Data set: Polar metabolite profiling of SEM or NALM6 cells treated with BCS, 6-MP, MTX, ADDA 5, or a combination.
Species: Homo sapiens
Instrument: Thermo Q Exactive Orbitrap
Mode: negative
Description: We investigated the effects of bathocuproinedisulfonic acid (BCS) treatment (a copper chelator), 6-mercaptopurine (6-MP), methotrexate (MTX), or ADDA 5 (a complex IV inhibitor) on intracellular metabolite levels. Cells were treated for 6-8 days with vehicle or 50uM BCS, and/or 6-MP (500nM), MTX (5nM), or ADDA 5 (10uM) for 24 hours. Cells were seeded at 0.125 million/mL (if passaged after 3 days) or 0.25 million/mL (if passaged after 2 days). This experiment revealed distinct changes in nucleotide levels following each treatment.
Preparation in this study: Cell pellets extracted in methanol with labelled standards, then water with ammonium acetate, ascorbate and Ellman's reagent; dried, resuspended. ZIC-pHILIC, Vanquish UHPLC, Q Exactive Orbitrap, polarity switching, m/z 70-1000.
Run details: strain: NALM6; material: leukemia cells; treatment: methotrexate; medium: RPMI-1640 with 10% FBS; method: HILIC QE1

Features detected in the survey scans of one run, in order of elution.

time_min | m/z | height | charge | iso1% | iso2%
11.73 | 165.041 | 2.1e6 | - | - | -
11.73 | 145.014 | 2.0e6 | - | - | -
11.73 | 257.982 | 1.4e6 | - | - | -
11.73 | 338.989 | 1.2e6 | - | - | -
11.73 | 335.017 | 1.1e6 | - | - | -
11.73 | 136.040 | 9.8e5 | - | - | -
11.73 | 123.009 | 9.5e5 | - | - | -
11.73 | 134.047 | 8.4e5 | - | - | -
11.73 | 364.991 | 7.8e5 | - | - | -
11.73 | 335.063 | 7.6e5 | 1 | 13 | -
11.73 | 122.025 | 7.1e5 | - | - | -
11.73 | 255.233 | 6.7e5 | 1 | 14 | -
11.73 | 402.996 | 6.6e5 | - | - | -
11.73 | 366.971 | 6.3e5 | 1 | 20 | -
11.73 | 197.978 | 5.9e5 | - | - | -
11.73 | 168.013 | 5.8e5 | - | - | -
11.73 | 125.024 | 5.7e5 | - | - | -
11.73 | 126.020 | 5.2e5 | - | - | -
11.73 | 460.901 | 4.9e5 | - | - | -
11.73 | 504.931 | 4.2e5 | 1 | 29 | -
11.75 | 197.998 | 1.5e6 | - | - | -
11.75 | 229.977 | 3.9e5 | - | - | -
11.81 | 110.991 | 2.2e6 | - | - | -
11.84 | 147.030 | 2.9e6 | - | - | -
11.84 | 105.019 | 1.7e6 | - | - | -
11.84 | 136.994 | 1.7e6 | - | - | -
11.84 | 138.986 | 1.0e6 | - | - | -
11.84 | 152.989 | 9.7e5 | - | - | -
11.84 | 122.991 | 9.5e5 | 1 | 12 | -
11.84 | 99.009 | 9.0e5 | - | - | -
11.84 | 139.994 | 8.8e5 | - | - | -
11.84 | 73.017 | 8.2e5 | - | - | -
11.84 | 135.986 | 7.5e5 | - | - | -
11.84 | 103.004 | 7.3e5 | - | - | -
11.84 | 129.031 | 7.0e5 | - | - | -
11.84 | 174.017 | 6.8e5 | - | - | -
11.84 | 75.009 | 6.7e5 | - | - | -
11.84 | 88.004 | 6.7e5 | - | - | -
11.84 | 76.988 | 5.5e5 | - | - | -
11.84 | 117.019 | 5.2e5 | - | - | -
11.84 | 151.994 | 5.1e5 | - | - | -
11.86 | 257.982 | 1.2e6 | 1 | 17 | 6
11.86 | 306.986 | 2.2e6 | - | - | -
11.86 | 481.978 | 1.0e6 | - | - | -
11.86 | 364.991 | 8.5e5 | 1 | 19 | -
11.86 | 168.984 | 7.2e5 | - | - | -
11.86 | 366.971 | 5.2e5 | - | - | -
11.86 | 172.958 | 4.5e5 | - | - | -
11.86 | 255.233 | 4.2e5 | 1 | 23 | -
11.86 | 107.991 | 4.0e5 | - | - | -
11.89 | 128.035 | 4.0e6 | - | - | -
11.89 | 169.992 | 2.3e6 | 1 | 6 | 5
11.89 | 153.990 | 8.7e5 | - | - | -
11.89 | 197.003 | 4.6e5 | - | - | -
11.92 | 129.019 | 2.8e6 | - | - | -
11.92 | 110.025 | 8.2e5 | - | - | -
11.92 | 166.015 | 4.4e5 | - | - | -
11.92 | 229.977 | 4.2e5 | - | - | -
11.95 | 214.985 | 4.6e5 | - | - | -
11.95 | 319.031 | 4.4e5 | 1 | 15 | 1
11.95 | 172.025 | 4.1e5 | - | - | -
12.06 | 257.982 | 1.1e6 | 1 | 15 | -
12.11 | 306.986 | 2.6e6 | 1 | 12 | 8
12.11 | 115.004 | 1.5e6 | - | - | -
12.11 | 458.903 | 1.1e6 | 1 | 17 | -
12.11 | 103.004 | 9.7e5 | - | - | -
12.11 | 174.017 | 9.0e5 | - | - | -
12.11 | 364.991 | 8.9e5 | - | - | -
12.11 | 108.992 | 6.6e5 | - | - | -
12.11 | 125.007 | 6.1e5 | - | - | -
12.11 | 124.017 | 4.9e5 | - | - | -
12.14 | 128.035 | 3.5e6 | - | - | -
12.14 | 135.030 | 3.3e6 | - | - | -
12.14 | 88.988 | 1.9e6 | - | - | -
12.14 | 145.014 | 1.4e6 | - | - | -
12.14 | 105.019 | 1.4e6 | - | - | -
12.14 | 101.025 | 7.4e5 | - | - | -
12.14 | 99.009 | 6.2e5 | - | - | -
12.14 | 89.025 | 4.6e5 | - | - | -
12.14 | 117.019 | 4.4e5 | - | - | -
12.14 | 163.025 | 4.4e5 | - | - | -
12.14 | 125.024 | 4.4e5 | - | - | -
12.16 | 335.017 | 1.7e6 | 1 | 13 | 9
12.16 | 172.025 | 8.4e5 | - | - | -
12.16 | 172.958 | 5.8e5 | - | - | -
12.16 | 255.233 | 5.5e5 | - | - | -
12.16 | 366.971 | 5.4e5 | - | - | -
12.16 | 169.014 | 4.0e5 | - | - | -
12.22 | 94.981 | 4.1e6 | - | - | -
12.22 | 216.015 | 1.4e6 | 1 | 7 | -
12.22 | 315.995 | 9.7e5 | 1 | 14 | -
12.22 | 80.965 | 5.9e5 | - | - | -
12.22 | 96.970 | 4.6e5 | - | - | -
12.36 | 175.025 | 2.8e6 | 1 | 6 | 7
12.36 | 129.019 | 2.0e6 | - | - | -
12.36 | 306.986 | 1.6e6 | - | - | -
12.36 | 127.004 | 1.5e6 | - | - | -
12.36 | 216.015 | 1.4e6 | - | - | -
12.36 | 138.020 | 1.4e6 | - | - | -
12.36 | 145.014 | 1.4e6 | - | - | -
12.36 | 105.019 | 1.4e6 | - | - | -
12.36 | 335.017 | 1.1e6 | - | - | -
12.36 | 315.995 | 1.0e6 | 1 | 11 | -
12.36 | 257.982 | 7.3e5 | 1 | 16 | 11
12.36 | 172.958 | 6.0e5 | - | - | -
12.36 | 134.047 | 4.8e5 | - | - | -
12.36 | 141.019 | 4.2e5 | - | - | -
12.36 | 255.233 | 4.2e5 | - | - | -
12.44 | 115.004 | 6.4e5 | - | - | -
12.44 | 129.031 | 5.0e5 | - | - | -
12.46 | 394.966 | 6.5e6 | 1 | 14 | 9
12.46 | 154.015 | 5.6e6 | 1 | 7 | -
12.46 | 94.981 | 3.1e6 | - | - | -
12.46 | 361.042 | 2.7e6 | 1 | 15 | 3
12.46 | 175.025 | 2.5e6 | 1 | 5 | -
12.46 | 128.035 | 2.2e6 | - | - | -
12.46 | 213.982 | 1.9e6 | - | - | -
12.46 | 88.988 | 1.4e6 | 1 | 3 | -
12.46 | 306.986 | 1.3e6 | 1 | 13 | 10
12.46 | 106.996 | 1.2e6 | - | - | -
12.46 | 335.017 | 1.0e6 | - | - | -
12.46 | 315.995 | 8.1e5 | 1 | 12 | -
12.46 | 101.024 | 7.1e5 | - | - | -
12.46 | 123.999 | 6.9e5 | - | - | -
12.46 | 337.042 | 6.0e5 | 1 | 11 | 4
12.46 | 521.984 | 4.7e5 | 1 | 10 | -
12.46 | 89.024 | 4.2e5 | - | - | -
12.46 | 141.019 | 4.1e5 | - | - | -
12.57 | 361.042 | 1.4e6 | - | - | -
12.57 | 335.017 | 9.3e5 | - | - | -
12.57 | 315.995 | 5.6e5 | - | - | -
12.57 | 337.042 | 5.1e5 | - | - | -
12.63 | 105.019 | 7.4e5 | - | - | -
12.63 | 315.995 | 6.3e5 | 1 | 10 | -
12.63 | 191.020 | 5.8e5 | - | - | -
12.66 | 175.025 | 2.5e6 | - | - | -
12.66 | 306.986 | 2.2e6 | 1 | 13 | 6
12.66 | 257.982 | 2.0e6 | 1 | 12 | 19
12.66 | 364.991 | 4.1e5 | 1 | 16 | -
12.66 | 165.041 | 4.0e5 | - | - | -
12.77 | 394.966 | 7.3e6 | 1 | 15 | 8
12.77 | 347.026 | 2.0e6 | 1 | 13 | 3
12.77 | 306.986 | 1.4e6 | 1 | 12 | -
12.77 | 335.017 | 1.3e6 | 1 | 14 | 8
12.77 | 105.019 | 1.1e6 | - | - | -
12.77 | 229.977 | 4.7e5 | 1 | 9 | -
12.77 | 255.233 | 4.2e5 | 1 | 17 | -
12.79 | 128.035 | 3.0e6 | - | - | -
12.82 | 306.986 | 1.2e6 | 1 | 15 | 9
12.82 | 347.026 | 1.1e6 | 1 | 15 | 3
12.82 | 103.004 | 5.1e5 | - | - | -
12.82 | 76.988 | 4.5e5 | - | - | -
12.82 | 174.017 | 4.1e5 | - | - | -
12.88 | 306.986 | 1.7e6 | 1 | 13 | -
12.88 | 335.017 | 1.1e6 | 1 | 16 | -
12.88 | 257.982 | 9.8e5 | 1 | 15 | 21
12.88 | 361.042 | 9.0e5 | - | - | -
12.88 | 229.977 | 5.3e5 | 1 | 7 | -
12.99 | 94.981 | 5.5e6 | - | - | -
12.99 | 129.020 | 1.7e6 | 1 | 5 | -
12.99 | 147.030 | 1.7e6 | - | - | -
12.99 | 88.988 | 1.3e6 | - | - | -
12.99 | 105.019 | 9.7e5 | - | - | -
12.99 | 99.009 | 7.3e5 | - | - | -
12.99 | 89.025 | 5.8e5 | - | - | -
12.99 | 87.009 | 5.4e5 | - | - | -
12.99 | 166.015 | 4.9e5 | - | - | -
12.99 | 129.031 | 4.9e5 | - | - | -
12.99 | 88.004 | 4.9e5 | - | - | -
12.99 | 117.019 | 4.4e5 | - | - | -
12.99 | 75.009 | 4.4e5 | - | - | -
13.01 | 306.986 | 4.4e6 | 1 | 13 | 9
13.01 | 213.982 | 4.3e6 | - | - | -
13.01 | 257.982 | 3.1e6 | 1 | 15 | 21
13.01 | 127.004 | 2.5e6 | 1 | 4 | -
13.01 | 128.035 | 2.1e6 | 1 | 5 | -
13.01 | 335.017 | 2.0e6 | 1 | 16 | 10
13.01 | 138.020 | 1.4e6 | - | - | -
13.01 | 145.014 | 1.4e6 | - | - | -
13.01 | 182.010 | 9.4e5 | 1 | 11 | -
13.01 | 123.999 | 9.2e5 | - | - | -
13.01 | 361.042 | 8.9e5 | - | - | -
13.01 | 337.042 | 7.7e5 | 1 | 13 | -
13.01 | 364.991 | 7.1e5 | 1 | 11 | 25
13.01 | 165.041 | 6.5e5 | - | - | -
13.01 | 136.041 | 5.9e5 | - | - | -
13.01 | 185.987 | 5.8e5 | - | - | -
13.01 | 229.977 | 5.5e5 | - | - | -
13.01 | 347.026 | 5.3e5 | 1 | 14 | 6
13.01 | 366.970 | 4.1e5 | 1 | 13 | -
13.01 | 110.025 | 4.0e5 | - | - | -
13.11 | 306.986 | 6.0e6 | 1 | 12 | 8
13.11 | 229.987 | 7.6e5 | 1 | 10 | 15
13.11 | 423.023 | 7.1e5 | - | - | -
13.11 | 364.991 | 6.3e5 | 1 | 15 | 16
13.11 | 332.063 | 4.2e5 | 1 | 10 | -
13.12 | 135.030 | 3.9e6 | 1 | 4 | -
13.12 | 94.981 | 3.8e6 | - | - | -
13.12 | 213.982 | 3.8e6 | - | - | -
13.12 | 128.035 | 2.5e6 | - | - | -
13.12 | 169.992 | 2.4e6 | 1 | 7 | 5
13.12 | 145.014 | 2.1e6 | 1 | 5 | -
13.12 | 138.986 | 1.9e6 | - | - | -
13.12 | 127.004 | 1.7e6 | - | - | -
13.12 | 105.019 | 1.4e6 | - | - | -
13.12 | 138.020 | 1.2e6 | 1 | 7 | -
13.12 | 106.996 | 1.0e6 | 1 | 6 | -
13.12 | 350.976 | 7.9e5 | 1 | 15 | 8
13.12 | 110.991 | 7.4e5 | - | - | -
13.12 | 152.989 | 6.8e5 | 1 | 6 | -
13.12 | 101.025 | 6.6e5 | - | - | -
13.12 | 229.977 | 6.6e5 | 1 | 12 | 9
13.12 | 123.999 | 6.5e5 | - | - | -
13.12 | 165.041 | 6.3e5 | - | - | -
13.12 | 163.025 | 5.9e5 | - | - | -
13.12 | 89.025 | 3.9e5 | - | - | -
13.15 | 124.017 | 4.1e5 | - | - | -
13.23 | 138.020 | 1.3e6 | - | - | -
13.23 | 335.017 | 1.3e6 | - | - | -
13.23 | 172.958 | 6.4e5 | - | - | -
13.23 | 136.040 | 6.0e5 | - | - | -
13.23 | 73.017 | 4.4e5 | - | - | -
13.23 | 185.987 | 4.2e5 | - | - | -
13.34 | 103.004 | 5.6e5 | - | - | -
13.40 | 289.021 | 3.8e6 | 1 | 10 | 3
13.42 | 175.025 | 2.6e6 | 1 | 7 | 6
13.42 | 240.052 | 2.1e6 | 1 | 11 | 1
13.42 | 306.986 | 1.6e6 | 1 | 12 | 8
13.42 | 110.025 | 1.3e6 | 1 | 4 | -
13.42 | 216.052 | 9.9e5 | 1 | 11 | -
13.42 | 342.045 | 8.9e5 | 1 | 12 | 1
13.42 | 159.528 | 7.5e5 | 2 | 17 | -
13.42 | 165.041 | 4.6e5 | - | - | -
13.44 | 335.017 | 1.5e6 | - | - | -
13.44 | 229.977 | 8.0e5 | 1 | 8 | 5
13.44 | 335.063 | 6.6e5 | 1 | 16 | -
13.44 | 366.971 | 4.3e5 | 1 | 15 | 9
13.45 | 153.997 | 7.4e6 | 1 | 5 | 5
13.45 | 94.981 | 4.5e6 | - | - | -
13.45 | 213.982 | 4.0e6 | 1 | 7 | 4
13.45 | 128.035 | 3.4e6 | 1 | 6 | -
13.45 | 135.030 | 2.8e6 | 1 | 6 | 12
13.45 | 147.030 | 2.4e6 | 1 | 5 | -
13.45 | 129.020 | 2.1e6 | 1 | 4 | -
13.45 | 169.992 | 1.6e6 | 1 | 4 | 4
13.45 | 105.019 | 1.6e6 | - | - | -
13.45 | 182.010 | 1.5e6 | 1 | 11 | -
13.45 | 138.020 | 1.5e6 | - | - | -
13.45 | 88.988 | 1.4e6 | - | - | -
13.45 | 127.004 | 1.3e6 | - | - | -
13.45 | 111.009 | 1.1e6 | - | - | -
13.45 | 191.020 | 1.1e6 | - | - | -
13.45 | 106.996 | 1.0e6 | - | - | -
13.45 | 101.025 | 9.3e5 | - | - | -
13.45 | 115.004 | 9.3e5 | - | - | -
13.45 | 172.958 | 8.2e5 | - | - | -
13.45 | 136.041 | 7.7e5 | - | - | -
13.45 | 129.031 | 7.0e5 | - | - | -
13.45 | 99.009 | 6.9e5 | - | - | -
13.45 | 88.004 | 6.8e5 | - | - | -
13.45 | 123.999 | 6.4e5 | - | - | -
13.45 | 80.965 | 6.1e5 | - | - | -
13.45 | 75.009 | 5.5e5 | - | - | -
13.45 | 185.987 | 5.5e5 | - | - | -
13.45 | 87.009 | 5.5e5 | - | - | -
13.45 | 122.025 | 5.4e5 | - | - | -
13.45 | 89.025 | 5.2e5 | - | - | -
13.45 | 117.019 | 5.1e5 | - | - | -
13.45 | 166.015 | 4.8e5 | - | - | -
13.45 | 174.017 | 4.4e5 | - | - | -
13.45 | 109.041 | 4.2e5 | - | - | -
13.45 | 134.047 | 3.9e5 | - | - | -
13.48 | 257.982 | 4.2e5 | - | - | -
13.56 | 320.063 | 3.5e6 | - | - | -
13.56 | 302.052 | 2.3e6 | - | - | -
13.56 | 335.017 | 2.0e6 | 1 | 14 | 9
13.56 | 306.986 | 1.9e6 | 1 | 14 | 8
13.56 | 289.021 | 1.3e6 | - | - | -
13.56 | 319.013 | 9.7e5 | 1 | 11 | 3
13.56 | 229.977 | 7.1e5 | 1 | 7 | 4
13.56 | 240.052 | 5.9e5 | - | - | -
13.56 | 538.954 | 4.5e5 | 1 | 27 | 19
13.56 | 170.010 | 4.4e5 | - | - | -
13.56 | 366.970 | 4.4e5 | - | - | -
13.56 | 257.982 | 3.9e5 | 1 | 11 | 9
13.59 | 101.025 | 4.6e5 | - | - | -
13.75 | 128.035 | 5.7e6 | - | - | -
13.75 | 306.986 | 2.6e6 | 1 | 13 | 9
13.75 | 335.017 | 2.4e6 | 1 | 17 | 11
13.75 | 88.988 | 2.1e6 | - | - | -
13.75 | 347.026 | 1.8e6 | 1 | 12 | 3
13.75 | 198.990 | 1.6e6 | - | - | -
13.75 | 80.965 | 1.2e6 | - | - | -
13.75 | 366.971 | 9.3e5 | - | - | -
13.75 | 165.041 | 8.3e5 | - | - | -
13.75 | 117.019 | 8.1e5 | - | - | -
13.75 | 257.982 | 7.5e5 | - | - | -
13.75 | 538.954 | 7.4e5 | 1 | 18 | 11
13.75 | 255.233 | 6.7e5 | 1 | 16 | -
13.75 | 173.009 | 6.3e5 | - | - | -
13.75 | 293.176 | 5.6e5 | 1 | 23 | -
13.75 | 96.970 | 5.4e5 | - | - | -
13.75 | 364.991 | 5.3e5 | - | - | -
13.75 | 152.989 | 5.2e5 | - | - | -
13.75 | 194.906 | 4.9e5 | - | - | -
13.75 | 86.025 | 4.6e5 | - | - | -
13.75 | 167.005 | 4.6e5 | - | - | -
13.75 | 83.025 | 4.6e5 | - | - | -
13.75 | 98.025 | 4.4e5 | - | - | -
13.75 | 74.025 | 4.4e5 | - | - | -
13.75 | 76.970 | 4.0e5 | - | - | -
13.75 | 302.052 | 3.9e5 | - | - | -
13.78 | 175.025 | 5.7e6 | 1 | 6 | -
13.78 | 127.004 | 1.7e6 | 1 | 6 | -
13.78 | 172.958 | 1.5e6 | - | - | -
13.78 | 106.996 | 1.5e6 | 1 | 8 | -
13.78 | 123.999 | 1.0e6 | 1 | 7 | -
13.78 | 111.009 | 8.2e5 | - | - | -
13.78 | 155.993 | 4.0e5 | - | - | -
13.78 | 155.000 | 3.9e5 | - | - | -
13.78 | 214.985 | 3.9e5 | - | - | -
13.81 | 319.013 | 1.6e6 | - | - | -
13.81 | 335.008 | 1.5e6 | 1 | 12 | 4
13.81 | 229.977 | 1.1e6 | - | - | -
13.89 | 94.981 | 6.7e6 | - | - | -
13.94 | 173.104 | 4.6e6 | 1 | 7 | -
13.94 | 306.986 | 2.7e6 | 1 | 11 | 8
13.94 | 335.017 | 2.5e6 | 1 | 16 | -
13.94 | 366.971 | 1.0e6 | 1 | 13 | -
13.94 | 257.982 | 7.4e5 | 1 | 12 | 26
13.94 | 155.000 | 3.9e5 | - | - | -
13.97 | 129.019 | 2.9e6 | 1 | 5 | -
13.97 | 105.019 | 1.9e6 | 1 | 4 | -
13.97 | 80.965 | 1.3e6 | - | - | -
13.97 | 191.020 | 1.2e6 | - | - | -
13.97 | 111.009 | 1.1e6 | - | - | -
13.97 | 101.025 | 1.1e6 | - | - | -
13.97 | 99.009 | 1.0e6 | - | - | -
13.97 | 229.977 | 1.0e6 | 1 | 7 | -
13.97 | 89.025 | 8.7e5 | - | - | -
13.97 | 88.004 | 8.7e5 | - | - | -
13.97 | 129.031 | 8.3e5 | - | - | -
13.97 | 87.009 | 8.3e5 | - | - | -
13.97 | 75.009 | 7.8e5 | - | - | -
13.97 | 166.015 | 7.0e5 | 1 | 13 | -
13.97 | 161.009 | 5.5e5 | - | - | -
13.97 | 76.970 | 4.7e5 | - | - | -
13.97 | 163.025 | 4.6e5 | - | - | -
13.97 | 254.016 | 4.4e5 | - | - | -
13.97 | 95.980 | 4.2e5 | - | - | -
13.97 | 85.004 | 4.1e5 | - | - | -
14.00 | 174.017 | 5.1e5 | - | - | -
14.02 | 73.017 | 7.8e5 | - | - | -
14.02 | 76.988 | 4.5e5 | - | - | -
14.05 | 213.982 | 6.5e6 | - | - | -
14.05 | 214.000 | 5.6e6 | 1 | 8 | -
14.05 | 335.017 | 4.1e6 | 1 | 16 | 8
14.05 | 306.986 | 3.6e6 | 1 | 11 | 9
14.05 | 170.010 | 3.1e6 | - | - | -
14.05 | 169.992 | 2.7e6 | - | - | -
14.05 | 229.977 | 2.1e6 | 1 | 6 | 4
14.05 | 183.113 | 1.7e6 | - | - | -
14.05 | 185.987 | 1.7e6 | 1 | 9 | -
14.05 | 116.929 | 1.1e6 | - | - | -
14.05 | 194.906 | 8.9e5 | - | - | -
14.05 | 251.016 | 8.6e5 | - | - | -
14.05 | 154.947 | 8.2e5 | - | - | -
14.05 | 293.176 | 8.0e5 | - | - | -
14.05 | 255.233 | 7.7e5 | 1 | 18 | -
14.05 | 257.982 | 6.8e5 | 1 | 13 | 15
14.05 | 364.991 | 6.6e5 | 1 | 15 | 34
14.05 | 319.013 | 6.5e5 | 1 | 20 | -
14.05 | 127.999 | 6.4e5 | - | - | -
14.05 | 335.008 | 6.2e5 | - | - | -
14.05 | 123.009 | 5.8e5 | - | - | -
14.05 | 382.966 | 5.6e5 | 1 | 13 | -
14.05 | 562.972 | 5.3e5 | 1 | 24 | -
14.05 | 124.017 | 5.2e5 | - | - | -
14.05 | 155.000 | 4.9e5 | - | - | -
14.05 | 442.933 | 4.6e5 | 1 | 26 | -
14.08 | 138.020 | 2.4e6 | 1 | 7 | -
14.08 | 131.083 | 1.4e6 | - | - | -
14.08 | 138.094 | 4.1e5 | - | - | -
14.19 | 147.030 | 3.7e6 | - | - | -
14.19 | 229.977 | 1.4e6 | - | - | -
14.19 | 99.009 | 1.0e6 | - | - | -
14.19 | 251.016 | 9.9e5 | 1 | 8 | -
14.19 | 96.970 | 6.6e5 | - | - | -
14.19 | 76.970 | 5.9e5 | - | - | -
14.19 | 254.016 | 5.8e5 | - | - | -
14.19 | 95.980 | 5.3e5 | - | - | -
14.27 | 306.986 | 2.5e6 | 1 | 12 | 2
14.27 | 73.017 | 1.1e6 | - | - | -
14.27 | 131.083 | 5.6e5 | - | - | -
14.27 | 442.933 | 3.9e5 | 1 | 19 | 10
14.30 | 154.015 | 6.2e6 | 1 | 6 | -
14.30 | 170.010 | 1.7e6 | 1 | 6 | -
14.30 | 185.987 | 1.2e6 | - | - | -
14.30 | 116.929 | 9.7e5 | - | - | -
14.30 | 123.999 | 8.0e5 | 1 | 6 | -
